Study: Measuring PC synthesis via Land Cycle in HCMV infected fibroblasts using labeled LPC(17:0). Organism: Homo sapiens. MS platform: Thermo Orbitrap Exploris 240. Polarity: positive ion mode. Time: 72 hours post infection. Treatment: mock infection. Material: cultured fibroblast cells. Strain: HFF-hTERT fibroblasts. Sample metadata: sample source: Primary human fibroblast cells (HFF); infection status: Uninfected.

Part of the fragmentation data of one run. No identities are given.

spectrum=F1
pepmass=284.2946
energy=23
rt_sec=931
# m/z,Height
284.2944,100

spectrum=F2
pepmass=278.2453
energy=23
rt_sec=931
# m/z,Height
60.0494,14
83.9733,12
222.2278,13
278.2452,100

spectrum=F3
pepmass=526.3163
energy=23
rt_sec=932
# m/z,Height
89.0599,16
107.9669,22
185.8615,7
203.0704,7
305.9300,7
309.8997,7
318.1631,8
327.2014,12
339.8101,9
441.2242,100
442.2246,8

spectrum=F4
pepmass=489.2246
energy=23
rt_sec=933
# m/z,Height
155.9565,1
228.9625,1
377.1880,1
400.9858,1
433.2502,1
489.2248,100

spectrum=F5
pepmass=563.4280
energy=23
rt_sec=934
# m/z,Height
228.9715,1
563.4275,100

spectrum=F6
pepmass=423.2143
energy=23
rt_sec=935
# m/z,Height
62.9796,1
72.0067,1
89.0598,1
130.8902,1
228.9654,1
295.7532,1
423.2138,100

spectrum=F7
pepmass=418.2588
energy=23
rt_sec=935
# m/z,Height
228.9654,100
320.0701,25
367.9655,25
418.2602,43

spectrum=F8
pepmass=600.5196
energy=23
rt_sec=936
# m/z,Height
74.8753,78
108.9631,64
133.0861,75
159.1889,74
183.0956,65
223.9442,71
228.9679,100
502.8094,70
503.0774,75

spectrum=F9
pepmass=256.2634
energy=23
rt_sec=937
# m/z,Height
256.2632,100

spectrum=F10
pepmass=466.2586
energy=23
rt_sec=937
# m/z,Height
64.9606,31
144.1769,34
186.0859,37
202.0890,50
217.0368,35
228.9633,100
381.1677,45

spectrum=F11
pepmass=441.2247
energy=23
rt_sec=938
# m/z,Height
441.1925,4
441.2244,100
441.2979,4

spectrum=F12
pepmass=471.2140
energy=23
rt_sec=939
# m/z,Height
228.9673,3
237.1337,6
257.7767,2
319.7339,1
367.3853,1
405.3209,4
408.7509,1
471.2140,100

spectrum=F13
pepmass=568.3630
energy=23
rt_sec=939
# m/z,Height
109.0805,24
182.1978,20
228.9692,33
335.0800,22
452.8761,26
483.2730,100

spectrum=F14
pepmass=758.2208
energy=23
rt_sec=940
# m/z,Height
149.0450,18
184.0736,7
221.0846,14
225.0433,9
228.9628,9
239.0954,14
281.0508,37
299.0615,100
341.0170,22
355.0699,41
359.0289,31
415.0360,49
429.0887,64
503.1068,52

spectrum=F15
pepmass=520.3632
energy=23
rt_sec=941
# m/z,Height
58.0503,40
211.8254,41
223.0871,38
228.9624,100
246.7844,37

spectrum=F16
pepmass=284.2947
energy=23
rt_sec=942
# m/z,Height
284.2944,100

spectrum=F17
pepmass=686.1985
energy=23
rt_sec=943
# m/z,Height
149.0455,8
239.0964,11
343.0148,12
355.0702,26
356.0712,18
357.0695,30
359.0289,20
360.0295,18
361.0267,18
429.0898,50
430.0901,42
431.0863,100
669.4081,7
686.1984,13

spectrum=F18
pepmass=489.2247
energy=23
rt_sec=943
# m/z,Height
68.0130,1
136.1583,1
141.8359,1
228.9666,1
313.0517,1
377.1880,1
433.2500,1
462.5602,1
489.2247,100

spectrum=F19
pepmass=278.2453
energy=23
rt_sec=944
# m/z,Height
53.9446,9
79.0999,10
202.0776,65
269.2823,11
278.2451,100

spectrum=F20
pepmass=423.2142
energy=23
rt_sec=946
# m/z,Height
51.9911,1
60.9253,1
69.9716,1
89.0598,1
140.1373,1
171.2030,1
202.0781,4
228.9601,2
299.9686,1
349.7722,1
403.3159,1
405.7159,1
416.4598,1
423.2142,100

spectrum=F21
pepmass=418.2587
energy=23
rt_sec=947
# m/z,Height
59.9666,43
103.8643,46
120.9225,44
181.8204,41
202.0657,100
228.9610,81
228.9734,45
276.8250,41

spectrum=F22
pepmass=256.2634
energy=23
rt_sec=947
# m/z,Height
256.2632,100

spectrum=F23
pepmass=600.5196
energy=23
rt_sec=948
# m/z,Height
83.9964,33
89.0597,51
108.0629,28
119.1379,32
228.9586,100
228.9743,58
236.9077,36
416.5035,33
443.5403,34
553.0739,33

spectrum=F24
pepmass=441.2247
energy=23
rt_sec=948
# m/z,Height
228.9647,1
441.2244,100

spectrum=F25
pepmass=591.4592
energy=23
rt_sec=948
# m/z,Height
228.9668,1
591.4586,100

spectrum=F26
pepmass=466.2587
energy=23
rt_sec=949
# m/z,Height
107.9668,59
123.1028,52
152.8031,60
228.9587,81
228.9709,100
315.8370,57
350.0020,48

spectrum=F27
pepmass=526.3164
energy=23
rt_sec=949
# m/z,Height
68.9815,9
89.0596,10
107.9669,22
133.0864,12
170.1891,9
212.9085,9
327.2017,33
441.2250,100

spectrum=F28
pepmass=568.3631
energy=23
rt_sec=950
# m/z,Height
62.9621,10
94.0069,11
104.9001,10
190.9425,11
228.9638,25
234.1691,11
243.0160,11
306.0249,13
483.2717,100

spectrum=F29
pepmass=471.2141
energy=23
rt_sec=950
# m/z,Height
65.0304,1
74.8953,1
82.9987,1
106.9102,2
124.8294,1
219.1230,4
237.1336,3
298.0318,1
384.4423,2
388.0693,2
405.3193,4
416.1850,1
425.4179,1
471.2139,100

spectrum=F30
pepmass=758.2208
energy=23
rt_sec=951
# m/z,Height
149.0451,17
184.0737,9
221.0848,23
225.0428,12
239.0937,20
281.0511,42
299.0614,100
341.0194,14
355.0700,44
359.0284,39
415.0365,62
429.0888,68
475.0008,7
503.1076,48

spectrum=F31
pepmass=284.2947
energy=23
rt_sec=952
# m/z,Height
284.2944,100

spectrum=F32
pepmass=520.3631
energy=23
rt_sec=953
# m/z,Height
168.0657,44
202.0891,97
228.9653,100
254.0706,50
322.9330,51
382.7656,54
446.4811,54

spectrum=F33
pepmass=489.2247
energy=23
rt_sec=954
# m/z,Height
228.9635,1
345.8680,1
377.1874,1
433.2472,1
446.1518,1
453.0179,1
489.2250,100

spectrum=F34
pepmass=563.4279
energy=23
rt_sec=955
# m/z,Height
228.9679,1
563.4274,100

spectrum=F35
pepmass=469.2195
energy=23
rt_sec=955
# m/z,Height
93.1130,2
151.0830,2
151.9809,2
213.2184,2
216.8587,2
295.0526,2
469.2191,100

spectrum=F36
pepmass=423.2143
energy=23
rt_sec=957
# m/z,Height
206.1561,1
222.1697,1
228.9608,1
228.9734,1
237.8351,1
306.7395,1
344.3014,1
370.2678,1
387.0733,1
423.2139,100

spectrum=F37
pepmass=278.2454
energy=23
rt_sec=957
# m/z,Height
71.9042,14
110.1432,14
113.1009,12
127.0877,13
278.2456,100

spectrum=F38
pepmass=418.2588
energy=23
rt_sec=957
# m/z,Height
111.0453,55
144.9925,58
216.1955,54
228.9590,100
258.9869,60

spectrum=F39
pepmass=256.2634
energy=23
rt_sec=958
# m/z,Height
256.2631,100

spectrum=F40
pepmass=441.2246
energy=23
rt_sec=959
# m/z,Height
228.9626,1
441.2243,100

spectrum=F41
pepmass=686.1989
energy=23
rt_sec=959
# m/z,Height
221.0845,17
225.0430,17
228.9672,17
299.0627,13
355.0704,27
356.0717,18
357.0678,20
359.0295,20
360.0290,12
361.0266,18
429.0886,49
430.0887,32
431.0865,100
686.2045,19

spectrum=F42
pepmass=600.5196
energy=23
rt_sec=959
# m/z,Height
106.8993,18
133.0862,18
202.0775,100

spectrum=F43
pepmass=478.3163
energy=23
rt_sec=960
# m/z,Height
72.0775,18
78.8727,19
99.9518,19
139.1161,20
202.0777,100
203.0814,21
228.9683,67
358.3116,17
381.1546,16
415.1453,24
421.1627,19
451.8729,19
455.9749,18

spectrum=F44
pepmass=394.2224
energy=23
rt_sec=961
# m/z,Height
88.9629,18
131.0272,21
173.9147,20
202.0779,100
228.9690,39
238.8883,22
337.2161,21

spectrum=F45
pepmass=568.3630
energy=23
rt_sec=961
# m/z,Height
196.0931,11
202.0779,46
228.9581,25
228.9727,19
251.8586,10
275.2445,11
430.2144,11
472.3993,11
483.2728,100

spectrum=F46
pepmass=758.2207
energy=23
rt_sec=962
# m/z,Height
149.0454,16
202.0780,19
221.0849,27
225.0429,8
239.0953,18
281.0514,51
299.0617,100
341.0188,17
355.0699,56
359.0291,31
415.0372,53
429.0888,61
503.1087,64
758.2255,10

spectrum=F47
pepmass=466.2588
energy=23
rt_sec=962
# m/z,Height
52.9175,18
107.9669,22
182.1140,19
202.0779,100
203.0826,19
228.9658,17
381.1683,22
412.6851,17
446.1516,20

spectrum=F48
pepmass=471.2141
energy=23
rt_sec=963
# m/z,Height
214.0515,2
219.1237,2
228.9615,3
228.9741,2
237.1336,5
367.4267,2
405.3213,3
413.9154,2
471.2140,100

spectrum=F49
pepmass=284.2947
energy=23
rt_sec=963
# m/z,Height
284.2944,100

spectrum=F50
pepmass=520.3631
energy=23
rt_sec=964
# m/z,Height
69.9065,64
77.8902,52
116.9206,58
141.0547,59
202.0890,100
228.9608,89
228.9729,67
310.2087,54
313.0019,46
343.1449,50
361.8381,57
370.3542,51

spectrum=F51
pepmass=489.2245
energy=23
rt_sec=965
# m/z,Height
228.9721,1
377.1873,1
418.9949,1
433.2497,1
453.1507,1
489.2246,100

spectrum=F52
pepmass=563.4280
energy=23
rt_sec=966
# m/z,Height
228.9625,1
563.4272,100

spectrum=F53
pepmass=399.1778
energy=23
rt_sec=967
# m/z,Height
116.1069,1
134.1176,1
380.3525,1
399.1775,100

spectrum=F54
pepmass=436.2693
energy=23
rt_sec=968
# m/z,Height
58.0294,32
136.0539,34
228.9681,100

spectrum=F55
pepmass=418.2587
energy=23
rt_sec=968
# m/z,Height
75.9501,40
104.1353,41
125.0162,40
196.9668,43
203.0703,36
228.9645,100
400.4016,40
418.2563,86

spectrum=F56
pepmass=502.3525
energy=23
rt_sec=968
# m/z,Height
110.9698,49
183.0047,51
184.0532,49
228.9632,47
281.0510,49
299.0616,100
415.0359,74
479.7832,42
502.3528,63

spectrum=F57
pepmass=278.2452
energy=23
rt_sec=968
# m/z,Height
51.0618,12
105.0999,14
199.7727,15
208.7788,15
278.2455,100

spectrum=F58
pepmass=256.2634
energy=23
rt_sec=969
# m/z,Height
256.2632,100

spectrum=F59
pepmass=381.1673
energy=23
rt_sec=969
# m/z,Height
228.9612,2
381.1669,100

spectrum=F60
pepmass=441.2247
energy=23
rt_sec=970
# m/z,Height
441.1912,5
441.2242,100
441.2973,4

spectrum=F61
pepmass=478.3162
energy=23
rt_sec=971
# m/z,Height
65.0493,50
135.1292,51
228.9623,100
256.9335,50
469.9510,60

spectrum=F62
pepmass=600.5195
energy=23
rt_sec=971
# m/z,Height
64.9770,29
89.0598,37
132.0914,34
135.9457,35
228.9632,100
331.2315,35
589.2404,41

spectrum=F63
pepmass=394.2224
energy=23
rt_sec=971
# m/z,Height
66.9804,51
86.8857,46
100.8981,41
199.9053,49
228.9643,100

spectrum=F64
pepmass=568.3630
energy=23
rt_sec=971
# m/z,Height
205.1413,12
207.7614,11
228.9563,20
228.9700,38
381.2809,13
442.9237,12
483.2708,100
491.1863,12
505.8829,13

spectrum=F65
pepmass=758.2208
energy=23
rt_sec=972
# m/z,Height
149.0451,13
184.0736,10
221.0844,24
225.0429,10
228.9622,18
239.0948,18
281.0507,56
299.0614,100
341.0180,12
355.0700,51
359.0284,42
415.0363,60
429.0887,76
503.1065,59

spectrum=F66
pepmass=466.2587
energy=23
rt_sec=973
# m/z,Height
58.0134,41
81.0237,41
97.0156,38
103.0523,39
107.9671,55
184.2390,41
188.8658,42
215.0044,50
263.1775,41
309.0158,45
323.8475,45
376.1413,44
381.1667,100

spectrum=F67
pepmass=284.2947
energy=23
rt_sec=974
# m/z,Height
284.2944,100

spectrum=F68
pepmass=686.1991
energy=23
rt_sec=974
# m/z,Height
221.0844,20
239.0952,12
343.0154,10
355.0705,28
356.0709,11
357.0673,31
359.0285,19
360.0286,15
361.0273,23
429.0872,41
430.0883,28
431.0863,100
643.5872,9
686.2018,10

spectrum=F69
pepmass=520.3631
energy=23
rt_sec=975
# m/z,Height
139.9172,60
228.9669,100
373.4115,47
428.3565,46
473.3033,59

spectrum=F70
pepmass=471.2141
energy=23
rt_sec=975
# m/z,Height
127.0091,1
151.0244,1
228.9630,3
237.1335,3
253.3042,1
405.3207,4
471.2140,100

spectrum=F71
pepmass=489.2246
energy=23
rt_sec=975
# m/z,Height
202.0776,3
377.1866,1
418.9949,1
433.2506,1
489.2250,100

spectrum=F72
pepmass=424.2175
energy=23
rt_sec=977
# m/z,Height
58.9830,2
70.0630,2
107.8574,2
114.8546,3
136.9711,2
182.0032,2
188.1140,2
202.0783,12
370.2251,2
384.0059,2
424.2174,100

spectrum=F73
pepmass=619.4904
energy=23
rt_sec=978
# m/z,Height
72.9235,1
76.0112,1
77.9398,1
120.0808,1
127.0571,1
228.9579,1
228.9708,1
230.1294,1
619.4893,100

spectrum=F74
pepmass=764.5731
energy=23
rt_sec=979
# m/z,Height
85.1012,5
89.0598,3
102.1277,100
114.1455,3
135.0582,3
158.0332,3
228.9636,3
231.9228,3
254.9435,3
276.3453,3
421.3536,3
491.3766,4
607.3904,13
663.4532,23

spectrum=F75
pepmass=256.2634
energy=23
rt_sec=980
# m/z,Height
256.2632,100

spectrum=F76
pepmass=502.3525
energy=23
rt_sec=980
# m/z,Height
73.9447,41
192.1678,51
281.0519,65
299.0622,99
415.0370,100
481.0110,50
502.3492,65

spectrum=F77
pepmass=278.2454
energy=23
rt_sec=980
# m/z,Height
121.8724,13
136.9594,11
278.2450,100

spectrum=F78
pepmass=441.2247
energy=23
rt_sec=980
# m/z,Height
441.1908,5
441.2242,100
441.2974,4

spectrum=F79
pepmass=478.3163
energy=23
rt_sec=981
# m/z,Height
84.0366,36
102.9681,41
192.9660,43
196.9828,38
224.0943,36
228.9657,100
255.9789,39

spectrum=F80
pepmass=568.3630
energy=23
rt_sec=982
# m/z,Height
60.0546,13
61.9378,13
115.8986,14
135.8853,13
228.9690,28
483.2707,100
494.9332,17

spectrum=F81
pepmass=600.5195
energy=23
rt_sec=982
# m/z,Height
88.8771,80
89.0596,77
100.8656,79
120.0677,64
121.0969,66
133.0860,73
163.1843,73
228.9619,100
463.0119,68

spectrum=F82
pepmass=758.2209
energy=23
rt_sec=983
# m/z,Height
149.0450,12
221.0848,24
225.0433,11
239.0950,22
281.0507,51
295.1044,11
299.0614,100
341.0184,15
355.0699,63
359.0281,51
415.0364,51
429.0885,80
503.1074,80
758.2194,11

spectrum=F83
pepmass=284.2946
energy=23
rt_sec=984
# m/z,Height
284.2945,100

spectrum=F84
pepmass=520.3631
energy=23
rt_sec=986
# m/z,Height
74.9069,40
91.9857,34
92.8671,32
179.1138,31
228.9707,100
278.7218,33
284.9095,40
294.8781,31
297.8497,30
446.0861,31
520.3618,39

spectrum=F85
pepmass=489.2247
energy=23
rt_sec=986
# m/z,Height
228.9694,1
377.1877,1
433.2489,1
489.2245,100

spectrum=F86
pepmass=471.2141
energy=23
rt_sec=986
# m/z,Height
60.8921,1
79.0098,1
96.9686,1
131.0337,1
167.0185,2
169.0350,2
200.9819,1
208.8225,1
219.1236,2
228.9608,2
237.1330,3
405.3212,4
471.2139,100

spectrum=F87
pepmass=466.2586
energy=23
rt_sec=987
# m/z,Height
67.0770,36
87.9832,36
96.0766,36
112.9890,33
334.3248,37
346.7036,41
381.1670,100

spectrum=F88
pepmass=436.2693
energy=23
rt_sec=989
# m/z,Height
109.9111,61
169.8734,57
228.9672,100
239.7667,58
302.6878,58
356.7411,56

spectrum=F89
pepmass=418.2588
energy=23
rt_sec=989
# m/z,Height
71.9926,55
116.0732,46
165.9168,53
228.9585,100
228.9712,84
392.3384,56

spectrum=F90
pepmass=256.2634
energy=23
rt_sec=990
# m/z,Height
256.2631,100

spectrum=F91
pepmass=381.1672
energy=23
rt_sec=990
# m/z,Height
228.9697,1
381.1671,100
